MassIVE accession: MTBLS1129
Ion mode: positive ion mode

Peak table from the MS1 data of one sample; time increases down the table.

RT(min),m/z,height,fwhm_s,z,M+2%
4.08,800.246,4.4e4,2,-,-
4.08,540.502,4.4e4,1,-,-
4.08,653.800,4.3e4,1,-,-
4.08,806.982,4.2e4,2,-,-
4.08,641.576,3.8e4,1,-,-
4.08,637.369,2.7e4,2,-,-
4.09,645.797,1.0e5,2,-,-
4.09,816.253,9.4e4,2,2,-
4.09,653.599,9.3e4,2,-,-
4.09,642.192,9.0e4,2,-,-
4.09,542.668,8.6e4,3,-,-
4.09,653.200,8.3e4,2,1,-
4.09,540.998,7.3e4,3,-,-
4.09,551.506,6.9e4,2,3,-
4.09,547.013,6.6e4,2,-,-
4.09,535.329,6.2e4,3,-,-
4.09,817.002,6.2e4,2,-,-
4.09,538.164,5.9e4,2,2,-
4.09,651.392,5.9e4,3,-,-
4.09,547.839,5.1e4,1,-,-
4.09,658.584,4.7e4,2,-,-
4.09,645.995,4.4e4,2,-,-
4.09,544.828,4.4e4,2,-,-
4.09,811.256,4.0e4,1,-,-
4.09,650.177,3.9e4,2,-,-
4.09,541.660,3.8e4,2,-,-
4.09,650.380,3.3e4,1,-,-
4.09,662.205,1.0e5,2,-,-
4.09,645.597,1.0e5,2,-,-
4.09,654.402,1.0e5,2,-,-
4.09,662.405,8.6e4,2,-,-
4.09,544.665,8.5e4,2,-,-
4.09,827.254,8.3e4,2,2,-
4.09,553.848,7.3e4,2,2,-
4.09,662.005,7.2e4,2,-,-
4.09,547.170,7.2e4,2,-,-
4.09,666.210,7.0e4,1,-,-
4.09,651.195,6.8e4,1,-,-
4.09,650.996,6.8e4,3,-,-
4.09,548.166,6.8e4,2,3,-
4.09,810.998,6.6e4,2,2,-
4.09,538.330,6.3e4,6,3,-
4.09,658.785,4.9e4,2,-,-
4.09,817.741,4.5e4,2,-,-
4.09,817.989,3.6e4,1,-,-
4.10,837.019,1.1e5,2,2,-
4.10,561.187,9.2e4,2,-,-
4.10,670.810,8.2e4,2,1,-
4.10,671.211,8.0e4,2,-,-
4.10,663.408,7.8e4,2,-,-
4.10,654.603,7.5e4,2,-,-
4.10,838.262,7.4e4,2,2,-
4.10,548.338,7.4e4,2,3,-
4.10,675.016,7.2e4,2,-,-
4.10,545.669,7.1e4,2,-,-
4.10,558.844,6.8e4,2,3,-
4.10,555.840,6.5e4,1,-,-
4.10,660.002,6.1e4,1,-,-
4.10,562.515,5.7e4,2,-,-
4.10,553.171,5.6e4,3,2,-
4.10,552.001,5.5e4,2,-,-
4.10,668.995,5.2e4,2,-,-
4.10,552.670,5.0e4,1,-,-
4.10,667.391,5.0e4,2,-,-
4.10,833.013,4.8e4,2,-,-
4.10,670.621,4.7e4,1,-,-
4.10,556.010,4.7e4,3,-,-
4.10,545.500,4.2e4,2,3,-
4.10,667.792,4.1e4,1,-,-
4.10,838.510,1.1e5,2,2,-
4.10,562.012,1.0e5,2,3,-
4.10,671.012,1.0e5,2,-,-
4.10,566.184,9.8e4,2,-,-
4.10,569.346,9.1e4,3,3,-
4.10,679.817,8.7e4,2,-,-
4.10,560.179,7.8e4,2,2,-
4.10,672.013,7.3e4,2,-,-
4.10,676.398,6.3e4,2,-,-
4.10,683.821,6.3e4,1,-,-
4.10,667.593,5.7e4,2,-,-
4.10,659.802,5.7e4,2,-,-
4.10,569.850,5.6e4,2,3,-
4.10,582.854,5.4e4,3,-,-
4.10,568.178,4.8e4,2,-,-
4.10,671.411,4.3e4,2,-,-
4.10,676.196,4.2e4,1,-,-
4.11,849.517,1.0e5,2,-,-
4.11,848.025,1.0e5,2,2,-
4.11,679.228,9.3e4,3,-,-
4.11,678.624,9.3e4,2,-,-
4.11,575.859,8.1e4,2,2,-
4.11,560.344,7.7e4,2,3,-
4.11,563.013,7.6e4,2,-,-
4.11,680.014,7.6e4,2,1,-
4.11,569.185,7.5e4,2,-,-
4.11,663.209,7.5e4,2,-,-
4.11,573.524,7.5e4,2,-,-
4.11,672.212,6.7e4,2,-,-
4.11,849.270,6.6e4,2,2,-
4.11,692.625,5.6e4,1,-,-
